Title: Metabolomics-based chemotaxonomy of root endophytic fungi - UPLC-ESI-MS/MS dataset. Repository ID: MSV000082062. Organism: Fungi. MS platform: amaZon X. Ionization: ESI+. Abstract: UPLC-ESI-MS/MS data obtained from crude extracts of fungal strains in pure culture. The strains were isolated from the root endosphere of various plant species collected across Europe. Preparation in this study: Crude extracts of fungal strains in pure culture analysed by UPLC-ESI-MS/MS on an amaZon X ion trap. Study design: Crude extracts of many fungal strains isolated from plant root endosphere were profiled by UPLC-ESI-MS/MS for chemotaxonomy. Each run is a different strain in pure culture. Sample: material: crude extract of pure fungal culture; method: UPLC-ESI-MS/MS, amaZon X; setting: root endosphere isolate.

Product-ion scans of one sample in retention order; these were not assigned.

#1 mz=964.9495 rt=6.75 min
704.3640 (3) | 705.4438 (3) | 706.4192 (6) | 707.4392 (3) | 818.5663 (5) | 819.5422 (4)
850.4749 (100) | 850.7069 (11) | 851.4486 (44) | 852.4425 (22) | 853.3422 (3)

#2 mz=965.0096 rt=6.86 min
398.3370 (2) | 704.4290 (5) | 705.4131 (6) | 706.4191 (18) | 707.4278 (9) | 776.4456 (3)
818.5165 (10) | 819.5600 (5) | 848.5551 (3) | 850.4759 (100) | 851.4254 (47) | 852.4675 (31)
853.4579 (9) | 920.5546 (3) | 921.5721 (2)

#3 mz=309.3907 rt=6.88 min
155.0615 (3) | 179.0401 (6) | 183.0423 (4) | 185.0477 (2) | 195.0690 (13) | 197.0616 (8)
199.0272 (11) | 217.0791 (21) | 218.0731 (5) | 221.0808 (2) | 227.0273 (43) | 231.0435 (21)
236.0509 (2) | 241.0374 (4) | 245.0508 (14) | 247.1044 (13) | 249.0641 (10) | 259.0372 (37)
260.0662 (6) | 263.1276 (19) | 266.1039 (3) | 273.0822 (9) | 277.0984 (39) | 278.0462 (2)
281.0748 (22) | 282.1445 (4) | 291.0806 (100) | 292.0839 (14)

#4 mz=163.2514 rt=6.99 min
101.1384 (22) | 107.0698 (100) | 107.8643 (6) | 114.9579 (2) | 117.1456 (2) | 142.9887 (3)
143.9276 (7)

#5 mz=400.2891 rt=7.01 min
128.0537 (6) | 129.1146 (7) | 131.0854 (21) | 145.1010 (9) | 147.1377 (22) | 159.0911 (26)
161.1672 (19) | 171.0319 (6) | 173.1108 (25) | 189.0905 (9) | 199.1075 (19) | 213.7543 (6)
227.1622 (6) | 253.1858 (6) | 255.2152 (35) | 277.3365 (7) | 283.1922 (7) | 289.0797 (6)
311.1496 (10) | 353.9841 (6) | 354.2472 (7) | 380.1998 (6) | 381.2177 (35) | 382.3629 (25)
383.2650 (15) | 396.2965 (100) | 397.3056 (44) | 398.2638 (33)

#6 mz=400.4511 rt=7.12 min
147.1740 (38) | 161.1208 (20) | 173.0772 (27) | 185.0699 (15) | 188.0103 (14) | 201.0539 (32)
253.0036 (17) | 255.1711 (33) | 268.8555 (15) | 272.1715 (13) | 294.8954 (15) | 299.1220 (13)
312.0746 (14) | 325.2382 (16) | 328.8893 (22) | 341.1390 (27) | 343.1997 (19) | 352.8775 (16)
363.1111 (18) | 365.2134 (14) | 370.0234 (18) | 371.1565 (35) | 380.8237 (13) | 381.2657 (24)
382.2701 (47) | 383.1841 (40) | 385.3608 (16) | 398.3667 (100)

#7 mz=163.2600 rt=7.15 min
107.0510 (100) | 117.0525 (12) | 118.0803 (7) | 119.9592 (13) | 142.9281 (33) | 143.9031 (25)
146.9572 (12)

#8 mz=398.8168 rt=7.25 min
119.1430 (26) | 126.1289 (61) | 161.0912 (100) | 167.0218 (19) | 199.1382 (32) | 213.1928 (28)
239.8826 (42) | 253.1005 (19) | 274.2144 (40) | 275.0024 (20) | 299.0471 (21) | 310.0689 (40)
312.9369 (27) | 325.1262 (26) | 335.1029 (52) | 351.0848 (27) | 353.9840 (24) | 357.0683 (19)
372.0912 (51) | 375.0621 (18) | 379.1171 (41) | 380.1429 (35) | 381.1614 (67) | 381.3637 (28)
382.1974 (39) | 383.1862 (54) | 392.1172 (18) | 395.1767 (45)

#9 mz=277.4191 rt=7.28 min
107.1065 (33) | 121.1455 (35) | 131.1538 (12) | 133.0996 (9) | 135.1496 (100) | 139.0274 (11)
147.1153 (13) | 149.0903 (60) | 150.1667 (10) | 159.1970 (12) | 161.0613 (14) | 163.1870 (10)
175.1646 (13) | 177.0364 (16) | 181.1058 (13) | 185.1061 (18) | 195.1469 (16) | 199.1519 (9)
203.0835 (12) | 221.1080 (21) | 230.0909 (11) | 233.1784 (10) | 235.1282 (14) | 241.0882 (35)
253.8324 (11) | 255.0146 (10) | 258.0486 (19) | 259.1576 (78)

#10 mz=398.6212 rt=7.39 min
133.1161 (11) | 147.1066 (24) | 150.0592 (14) | 151.1013 (13) | 152.1440 (30) | 161.0887 (20)
162.1481 (14) | 164.1210 (36) | 165.1309 (14) | 166.1536 (100) | 199.1373 (16) | 215.1353 (12)
233.0997 (10) | 277.1868 (17) | 295.2753 (19) | 312.0482 (12) | 319.0798 (15) | 337.1920 (23)
345.1155 (11) | 351.1226 (14) | 352.0402 (11) | 353.0930 (10) | 355.2250 (14) | 362.1608 (25)
379.2735 (39) | 380.2280 (55) | 381.1527 (27) | 381.3502 (15)

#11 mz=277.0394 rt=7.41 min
105.1414 (24) | 119.1539 (9) | 121.1485 (8) | 131.1376 (55) | 133.1362 (24) | 135.1583 (12)
143.1013 (24) | 145.1066 (55) | 147.1413 (63) | 155.0645 (9) | 157.1126 (39) | 159.1274 (50)
161.1433 (13) | 163.0903 (7) | 171.1316 (26) | 173.1179 (17) | 175.1272 (14) | 181.0881 (7)
183.0915 (11) | 193.1022 (10) | 197.1443 (12) | 215.1591 (10) | 229.0966 (11) | 239.1779 (57)
240.1833 (7) | 257.1719 (100) | 258.1686 (21) | 259.0998 (12)

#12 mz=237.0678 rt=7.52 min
107.9381 (3) | 118.0545 (100) | 150.0906 (3) | 177.0303 (11) | 177.8549 (2) | 195.0580 (27)
199.1169 (4) | 217.1670 (6) | 219.0031 (6)

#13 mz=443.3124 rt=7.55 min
147.0509 (9) | 197.0668 (7) | 278.1542 (8) | 279.2313 (9) | 299.1081 (11) | 301.0966 (7)
313.1875 (9) | 345.1969 (7) | 348.1219 (15) | 357.1845 (20) | 384.0468 (16) | 395.2634 (13)
396.2586 (8) | 397.0928 (8) | 398.2701 (10) | 405.2460 (6) | 406.0367 (11) | 407.2365 (42)
408.1548 (16) | 414.8918 (9) | 416.1096 (11) | 419.1819 (7) | 423.2378 (25) | 424.2401 (37)
425.2619 (100) | 425.9315 (6) | 426.2259 (44) | 427.2230 (8)

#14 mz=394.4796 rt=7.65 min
133.0852 (44) | 134.0669 (15) | 171.0978 (21) | 173.1198 (42) | 175.1365 (18) | 232.0503 (14)
239.0992 (25) | 249.1306 (23) | 252.1297 (13) | 267.0640 (52) | 268.1572 (41) | 269.1506 (19)
274.1674 (17) | 277.1646 (13) | 293.0526 (13) | 334.1278 (14) | 335.1978 (15) | 348.1177 (75)
357.1148 (16) | 364.9933 (18) | 375.0682 (44) | 376.1393 (47) | 376.3879 (28) | 377.2708 (100)
378.1918 (48) | 379.2299 (53) | 379.4232 (21) | 392.7066 (17)

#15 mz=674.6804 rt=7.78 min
230.0483 (14) | 556.3232 (5) | 594.3107 (3) | 612.3178 (17) | 613.3774 (6) | 614.3842 (3)
630.3400 (100) | 631.3392 (50) | 632.3754 (11) | 656.3350 (6) | 657.4468 (3)

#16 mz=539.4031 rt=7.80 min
168.9341 (10) | 198.9762 (9) | 305.1077 (9) | 307.0992 (9) | 341.0607 (100) | 342.0825 (20)
352.2540 (8) | 367.0169 (55) | 368.1476 (19) | 385.1554 (17) | 391.0845 (10) | 393.1989 (41)
426.8047 (8) | 428.3609 (11) | 440.7406 (8) | 451.2103 (11) | 491.8410 (12) | 495.0770 (17)
503.1885 (20) | 511.4619 (14) | 516.7733 (10) | 520.2687 (9) | 521.0758 (20) | 522.1635 (12)
523.1712 (13) | 523.3697 (9) | 529.2407 (28) | 530.8972 (36)

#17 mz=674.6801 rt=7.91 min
185.1095 (3) | 230.0542 (15) | 484.6806 (2) | 520.1130 (2) | 526.7358 (2) | 556.3459 (5)
574.3297 (2) | 588.7501 (2) | 610.3761 (5) | 611.4163 (7) | 612.3282 (17) | 613.2784 (8)
614.2769 (5) | 627.7505 (2) | 628.3911 (16) | 628.9965 (2) | 629.3555 (40) | 630.3436 (100)
631.3093 (32) | 632.3859 (11) | 637.7690 (2) | 638.8353 (2) | 655.0682 (6) | 655.3071 (6)
656.4055 (25) | 657.2526 (10) | 658.4236 (3)

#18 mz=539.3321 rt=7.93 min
215.1476 (66) | 273.1567 (21) | 331.1740 (28) | 389.2076 (16) | 436.1039 (19) | 438.2917 (14)
439.7718 (13) | 452.8498 (16) | 465.3218 (22) | 466.1548 (24) | 481.0459 (15) | 492.0938 (26)
493.0721 (32) | 494.0717 (16) | 497.7728 (16) | 503.0190 (24) | 503.9917 (14) | 505.2589 (17)
511.3622 (18) | 516.4514 (23) | 519.6867 (19) | 520.2480 (45) | 520.6553 (13) | 521.1608 (32)
521.5892 (16) | 522.2595 (63) | 523.1561 (100) | 537.4766 (15)

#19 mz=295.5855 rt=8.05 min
117.1468 (6) | 138.0009 (5) | 139.0925 (7) | 145.1120 (6) | 151.0788 (7) | 159.1076 (5)
160.0960 (5) | 163.1855 (6) | 165.0872 (5) | 171.0737 (5) | 184.0532 (5) | 217.1767 (7)
230.9552 (5) | 241.2238 (13) | 247.9795 (40) | 249.0796 (11) | 250.0469 (10) | 258.0896 (5)
259.2245 (11) | 261.1697 (8) | 264.8662 (6) | 267.0998 (5) | 276.1166 (24) | 277.1935 (100)
278.1699 (9) | 279.2234 (44) | 286.1468 (10) | 292.3660 (9)

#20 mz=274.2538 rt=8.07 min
144.0733 (12) | 145.0751 (4) | 163.1384 (3) | 164.8968 (2) | 185.0476 (4) | 189.1905 (3)
205.2219 (3) | 212.2058 (4) | 227.1484 (3) | 229.2065 (5) | 233.0114 (4) | 237.1700 (3)
245.2431 (3) | 254.2439 (100) | 255.2511 (36) | 256.2088 (34) | 258.9555 (6)

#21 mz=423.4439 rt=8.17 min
185.1469 (22) | 191.0848 (14) | 222.9773 (15) | 229.1161 (13) | 248.2094 (19) | 253.2719 (11)
277.1467 (15) | 287.2418 (8) | 295.0552 (100) | 296.1470 (16) | 323.9279 (9) | 334.0353 (26)
335.1245 (8) | 337.1155 (15) | 338.0853 (14) | 351.1421 (70) | 365.2407 (17) | 369.1202 (45)
374.3342 (36) | 377.1465 (12) | 380.8030 (23) | 381.1296 (7) | 388.2719 (13) | 400.9817 (17)
404.9313 (12) | 405.1600 (31) | 407.1470 (7) | 407.3610 (20)

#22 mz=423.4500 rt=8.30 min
183.1275 (11) | 227.0821 (9) | 233.0866 (9) | 251.0844 (14) | 279.1212 (9) | 283.2036 (8)
295.1096 (27) | 307.0750 (9) | 325.0327 (9) | 335.2015 (10) | 339.1429 (9) | 349.0881 (10)
351.0336 (14) | 353.1900 (22) | 369.0993 (10) | 377.2967 (9) | 378.2316 (10) | 380.8609 (9)
387.1607 (30) | 394.1660 (9) | 395.1680 (13) | 403.2440 (9) | 403.9949 (14) | 404.2379 (25)
405.2370 (100) | 406.2354 (33) | 407.2699 (31) | 415.8565 (10)

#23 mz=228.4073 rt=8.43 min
107.1365 (5) | 117.9900 (7) | 121.1468 (6) | 123.1288 (5) | 127.1517 (18) | 129.1402 (5)
135.1331 (31) | 139.0068 (27) | 143.1159 (7) | 151.1747 (7) | 152.1773 (5) | 152.8348 (7)
153.1789 (12) | 185.0766 (22) | 191.1114 (100) | 192.1940 (26) | 193.1158 (10) | 199.0465 (6)
200.1238 (9) | 209.0979 (86)

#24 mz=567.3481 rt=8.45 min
266.8981 (15) | 341.1040 (24) | 360.0739 (15) | 367.0178 (13) | 369.1086 (64) | 395.1104 (100)
396.1669 (25) | 413.1414 (13) | 421.1514 (26) | 432.5237 (13) | 439.1904 (16) | 453.2307 (16)
469.1635 (18) | 501.7758 (13) | 505.6942 (13) | 520.0319 (35) | 521.1927 (15) | 521.6746 (16)
529.8032 (17) | 531.2401 (40) | 533.0996 (17) | 547.7737 (26) | 548.3273 (67) | 549.1984 (45)
549.9045 (13) | 550.3033 (19) | 551.3744 (16) | 552.0714 (29)

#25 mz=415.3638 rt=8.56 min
115.0949 (3) | 119.1106 (100) | 120.1143 (10) | 127.0217 (5) | 133.0532 (15) | 151.0878 (4)
247.0423 (7) | 259.0154 (4) | 277.1013 (10) | 279.1478 (6) | 295.0553 (30) | 296.0378 (4)
397.1531 (19) | 398.1937 (3)

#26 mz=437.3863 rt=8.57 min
169.0784 (3) | 229.0900 (3) | 243.0579 (3) | 259.0533 (6) | 303.0592 (100) | 304.0577 (17)
305.0406 (3) | 343.3143 (3) | 377.1577 (4) | 407.1414 (13) | 408.1585 (5) | 416.3335 (2)
417.1308 (22) | 418.0974 (17) | 418.2737 (4) | 419.1721 (7)

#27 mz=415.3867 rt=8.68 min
115.1355 (3) | 117.0674 (3) | 119.1364 (100) | 120.1198 (9) | 127.0418 (5) | 133.1470 (23)
144.9816 (3) | 247.0639 (7) | 251.1284 (2) | 271.2355 (3) | 277.0250 (14) | 279.1035 (5)
295.1116 (33) | 296.0636 (3) | 360.0500 (4) | 380.1456 (3) | 397.1161 (15) | 397.8923 (2)
398.2461 (3)

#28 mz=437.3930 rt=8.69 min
173.1622 (6) | 194.0175 (4) | 198.1115 (4) | 229.0193 (6) | 231.0586 (7) | 239.1668 (12)
247.0760 (6) | 267.0669 (5) | 292.8342 (6) | 301.1569 (7) | 303.0829 (100) | 304.0624 (14)
305.0519 (4) | 327.2029 (6) | 362.2096 (5) | 376.9862 (6) | 377.2078 (10) | 393.0585 (6)
401.1754 (6) | 401.4660 (4) | 407.1510 (8) | 416.3337 (5) | 417.3078 (10) | 418.2397 (16)
419.2612 (13) | 420.1190 (6) | 421.3033 (16) | 423.1497 (5)

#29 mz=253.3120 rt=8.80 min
111.9592 (8) | 123.1109 (8) | 132.1470 (6) | 134.1718 (7) | 135.1107 (10) | 141.0838 (7)
147.0866 (14) | 150.9595 (7) | 154.0247 (8) | 166.0842 (9) | 167.1413 (8) | 169.0675 (18)
174.9584 (13) | 179.2311 (10) | 187.1050 (11) | 187.7733 (9) | 191.0218 (6) | 193.1199 (7)
196.0841 (6) | 197.0739 (100) | 206.1419 (20) | 207.1154 (9) | 209.0178 (6) | 215.0311 (11)
230.0223 (8) | 233.1358 (16) | 234.1232 (14) | 235.1183 (42)

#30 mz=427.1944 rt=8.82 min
123.1515 (6) | 171.1588 (4) | 229.1503 (6) | 241.1680 (4) | 247.1127 (9) | 249.0052 (6)
267.1948 (8) | 281.0905 (5) | 283.9534 (5) | 285.1407 (8) | 297.0997 (5) | 313.2216 (9)
323.1769 (6) | 327.2731 (7) | 339.1647 (6) | 351.2934 (5) | 355.3115 (5) | 373.3007 (7)
389.2579 (6) | 391.2479 (58) | 392.2657 (23) | 397.3647 (9) | 402.6969 (4) | 407.2736 (34)
407.9916 (5) | 408.2431 (15) | 409.2675 (100) | 410.2521 (29)

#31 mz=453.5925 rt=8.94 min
187.1357 (82) | 188.1509 (18) | 189.1730 (7) | 197.2046 (5) | 199.1605 (6) | 212.1418 (23)
213.1496 (13) | 214.1334 (9) | 216.1211 (7) | 225.1324 (11) | 226.0938 (17) | 227.1692 (15)
255.1150 (5) | 256.1806 (4) | 283.2207 (7) | 297.2294 (14) | 309.1009 (15) | 310.2596 (14)
311.2908 (5) | 341.1541 (5) | 355.2161 (100) | 356.2068 (24) | 407.1740 (8) | 434.2052 (6)
435.2778 (15) | 437.3010 (8) | 446.2322 (6) | 450.3549 (5)

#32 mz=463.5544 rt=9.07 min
177.0617 (2) | 233.0835 (3) | 249.1709 (5) | 255.1637 (2) | 275.1410 (2) | 277.2335 (2)
283.1974 (3) | 285.1910 (3) | 301.1431 (16) | 302.1651 (4) | 303.1296 (2) | 319.1963 (10)
343.2807 (2) | 357.1729 (3) | 381.2298 (2) | 391.2797 (7) | 392.3154 (2) | 399.3217 (3)
409.2904 (23) | 410.2803 (5) | 427.2986 (42) | 428.3083 (11) | 444.3194 (3) | 445.3076 (100)
446.2867 (25) | 447.3904 (3)

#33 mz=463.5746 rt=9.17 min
249.2218 (7) | 250.1956 (3) | 279.1234 (2) | 283.1286 (8) | 284.1960 (3) | 293.1513 (2)
301.1664 (4) | 317.1924 (5) | 319.1253 (11) | 320.1210 (3) | 325.2361 (2) | 343.2309 (2)
391.2718 (5) | 392.2657 (4) | 399.3315 (9) | 400.3724 (3) | 409.3247 (27) | 410.2840 (7)
426.9337 (3) | 427.2761 (49) | 428.2867 (14) | 445.2803 (100) | 446.3002 (21) | 447.2977 (2)

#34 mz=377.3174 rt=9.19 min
169.0198 (31) | 197.1062 (77) | 198.0475 (27) | 209.0865 (39) | 217.0331 (23) | 223.0328 (21)
224.0861 (21) | 227.1973 (24) | 251.1210 (90) | 251.2576 (30) | 256.2565 (34) | 263.0924 (81)
265.1550 (36) | 266.2294 (27) | 266.9682 (24) | 269.2286 (21) | 284.2103 (42) | 315.2142 (23)
317.1959 (74) | 327.2343 (22) | 330.0965 (22) | 340.2637 (46) | 341.0468 (39) | 345.2553 (40)
347.2092 (23) | 358.1899 (82) | 359.0977 (100) | 361.2724 (41)

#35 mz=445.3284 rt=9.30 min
191.0851 (7) | 267.1595 (7) | 269.1251 (14) | 283.1570 (11) | 291.1638 (7) | 308.7502 (8)
333.1779 (10) | 335.1454 (15) | 340.1326 (7) | 361.2556 (8) | 391.2492 (21) | 392.2176 (7)
399.2342 (12) | 400.6795 (7) | 405.1790 (7) | 408.0155 (9) | 408.3612 (9) | 409.2650 (37)
410.2653 (16) | 411.2892 (7) | 425.2610 (15) | 425.7958 (8) | 426.2612 (54) | 426.8059 (14)
427.3245 (100) | 428.2944 (63) | 435.2122 (11) | 443.3476 (8)

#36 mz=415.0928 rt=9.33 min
117.1377 (5) | 119.1207 (100) | 120.1070 (6) | 127.0536 (10) | 133.0884 (20) | 166.9701 (8)
202.0436 (9) | 253.1337 (5) | 269.9963 (9) | 271.0647 (8) | 277.0568 (7) | 279.1910 (6)
279.9772 (6) | 283.1539 (5) | 295.0210 (37) | 298.0309 (7) | 301.1041 (5) | 309.2051 (5)
311.1389 (6) | 312.0922 (6) | 315.9934 (5) | 356.1483 (13) | 360.0710 (16) | 377.2193 (5)
395.3005 (19) | 396.2292 (45) | 397.1966 (40) | 398.1773 (7)

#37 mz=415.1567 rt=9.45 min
119.1128 (24) | 133.0321 (13) | 202.1299 (19) | 215.1243 (11) | 227.1031 (13) | 263.0914 (15)
270.0329 (23) | 272.1405 (15) | 279.0175 (19) | 290.9914 (10) | 294.8481 (17) | 301.1090 (18)
302.1116 (19) | 351.0885 (11) | 356.1313 (19) | 360.0441 (40) | 370.0855 (11) | 371.1560 (12)
378.2614 (12) | 379.3411 (11) | 380.2449 (29) | 392.8877 (13) | 395.2135 (56) | 395.7094 (16)
396.2592 (100) | 397.2271 (71) | 398.2662 (71) | 399.2385 (24)

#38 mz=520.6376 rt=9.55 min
184.0605 (100) | 185.1126 (5) | 502.2811 (75) | 503.3079 (19) | 504.3266 (3)

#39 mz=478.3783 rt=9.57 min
337.2681 (100) | 338.2549 (22) | 459.2206 (3) | 460.2211 (11) | 461.2180 (3)

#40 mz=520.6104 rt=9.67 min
177.0285 (4) | 184.0435 (100) | 185.0317 (7) | 266.9941 (2) | 330.6809 (2) | 356.2500 (3)
407.0295 (2) | 425.2523 (3) | 426.3671 (2) | 426.9230 (3) | 449.1036 (2) | 461.1792 (3)
483.2081 (2) | 484.1751 (3) | 485.3663 (2) | 501.3121 (4) | 502.3010 (91) | 503.1826 (37)
503.3615 (4) | 504.1912 (10)

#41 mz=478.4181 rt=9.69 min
245.2055 (3) | 263.2309 (3) | 337.2778 (54) | 338.2674 (12) | 384.3338 (3) | 459.2849 (4)
460.2461 (100) | 461.2296 (29)

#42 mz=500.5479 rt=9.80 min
153.0648 (3) | 154.1071 (24) | 155.1268 (3) | 171.1262 (50) | 172.0981 (6) | 226.1302 (3)
227.0428 (4) | 244.1847 (5) | 312.2990 (8) | 313.2665 (4) | 324.3217 (2) | 338.2992 (3)
356.2641 (4) | 373.4160 (2) | 422.2093 (2) | 437.9989 (3) | 457.2516 (5) | 465.3305 (3)
466.3601 (6) | 481.1646 (6) | 481.4298 (3) | 482.3804 (100) | 482.8752 (2) | 483.3638 (86)
484.3737 (27) | 485.3788 (6) | 491.7443 (3) | 498.5535 (2)

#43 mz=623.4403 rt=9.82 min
213.0823 (12) | 236.0658 (34) | 263.0348 (14) | 266.1976 (26) | 294.1409 (28) | 299.1924 (18)
349.1164 (100) | 369.1007 (14) | 389.1654 (12) | 407.2426 (38) | 419.1451 (81) | 423.1861 (41)
425.2960 (14) | 469.1568 (56) | 477.2093 (14) | 495.1543 (14) | 551.1599 (24) | 569.1647 (27)
575.8206 (12) | 587.2380 (27) | 596.3741 (14) | 603.4117 (18) | 604.2648 (62) | 604.9181 (17)
605.2170 (50) | 605.7944 (18) | 606.2448 (74) | 621.3458 (41)

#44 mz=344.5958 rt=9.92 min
102.1228 (43) | 103.0930 (4) | 118.0596 (5) | 120.1562 (100) | 120.8912 (2) | 163.1043 (7)
244.9586 (3) | 268.3029 (2) | 282.2441 (6) | 283.2092 (2) | 298.3366 (3) | 300.3118 (74)
300.7076 (4) | 302.3032 (3) | 325.1158 (4) | 327.0968 (5) | 328.2733 (2)

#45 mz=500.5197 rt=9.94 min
154.1458 (2) | 171.0908 (8) | 227.1102 (3) | 244.1336 (13) | 245.1790 (3) | 356.2628 (3)
465.2682 (2) | 466.3305 (2) | 481.1886 (4) | 482.3725 (100) | 482.8445 (3) | 483.3422 (45)
484.1163 (5) | 484.3622 (11)

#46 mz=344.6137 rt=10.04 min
102.1218 (61) | 120.1014 (100) | 163.0637 (96) | 164.1065 (11) | 185.1935 (11) | 186.2122 (10)
187.1851 (10) | 240.1820 (22) | 240.3018 (9) | 244.9293 (11) | 255.1495 (8) | 259.0126 (16)
268.9913 (12) | 282.2808 (13) | 288.1988 (11) | 298.2947 (13) | 299.0676 (7) | 300.3206 (69)
300.9661 (12) | 301.2703 (15) | 307.1837 (8) | 308.2644 (17) | 311.1198 (10) | 325.2230 (18)
326.1588 (17) | 327.1280 (38) | 331.3658 (7) | 340.1783 (8)

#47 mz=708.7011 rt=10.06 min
235.1752 (5) | 277.1557 (14) | 278.1354 (8) | 305.1464 (5) | 308.9935 (5) | 321.1795 (8)
322.1425 (3) | 343.2053 (3) | 353.2198 (4) | 441.2861 (3) | 530.1703 (3) | 560.4441 (3)
578.8670 (3) | 579.2620 (9) | 587.4414 (8) | 588.5283 (4) | 603.2275 (8) | 647.3865 (8)
648.2767 (3) | 672.1860 (2) | 689.1434 (3) | 690.3369 (3) | 690.8939 (3) | 691.3358 (100)
691.9949 (3) | 692.3664 (20) | 693.4828 (4) | 706.4656 (2)

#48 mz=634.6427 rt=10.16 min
191.0310 (16) | 209.0901 (24) | 221.1056 (13) | 233.2004 (13) | 235.0480 (29) | 253.0755 (8)
255.0760 (8) | 277.2157 (44) | 278.1500 (11) | 279.0920 (25) | 285.1458 (8) | 291.1117 (10)
321.1773 (39) | 322.2211 (10) | 323.0762 (21) | 353.1252 (8) | 373.1966 (21) | 440.1492 (9)
441.1778 (11) | 459.1084 (14) | 485.2439 (17) | 504.7659 (10) | 505.1456 (76) | 506.2350 (16)
516.3851 (8) | 559.3629 (8) | 617.2446 (100) | 618.2961 (12)

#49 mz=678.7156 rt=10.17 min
229.0844 (21) | 235.0901 (39) | 277.1733 (57) | 279.1041 (17) | 295.0854 (18) | 303.1550 (21)
321.1230 (62) | 323.0960 (64) | 329.0708 (40) | 349.0245 (18) | 367.1078 (25) | 417.1447 (19)
436.4496 (22) | 441.1911 (21) | 485.1319 (20) | 489.2100 (26) | 529.1893 (15) | 536.2256 (28)
537.0532 (19) | 549.2474 (47) | 570.1823 (24) | 608.8657 (18) | 631.8353 (20) | 632.8939 (27)
659.8723 (21) | 661.0601 (38) | 661.3141 (100) | 662.1232 (39)

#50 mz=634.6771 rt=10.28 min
221.1144 (11) | 233.1951 (14) | 235.0379 (14) | 277.2115 (26) | 279.0629 (20) | 285.2228 (12)
301.0428 (13) | 310.1360 (15) | 311.2315 (10) | 321.1909 (33) | 323.1243 (14) | 353.1400 (9)
355.1440 (13) | 357.2015 (11) | 367.1274 (9) | 379.0397 (9) | 435.9581 (11) | 505.1375 (21)
505.3035 (10) | 586.9800 (13) | 587.8090 (10) | 590.3329 (12) | 591.2247 (12) | 615.1510 (13)
615.4354 (18) | 616.3421 (17) | 617.2942 (100) | 618.2764 (10)

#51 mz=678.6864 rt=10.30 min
379.0167 (12) | 397.0650 (16) | 438.7270 (17) | 448.3028 (12) | 517.9652 (12) | 518.3228 (13)
524.3422 (15) | 539.0510 (12) | 543.3358 (20) | 549.1461 (30) | 550.3091 (12) | 560.1958 (13)
594.1145 (19) | 599.2588 (16) | 600.2236 (12) | 605.6820 (12) | 632.3882 (12) | 632.9975 (19)
635.2593 (20) | 642.0995 (13) | 649.1168 (12) | 658.8325 (18) | 659.2871 (53) | 660.0738 (19)
660.3199 (40) | 661.3688 (100) | 662.1672 (16) | 669.2838 (13)
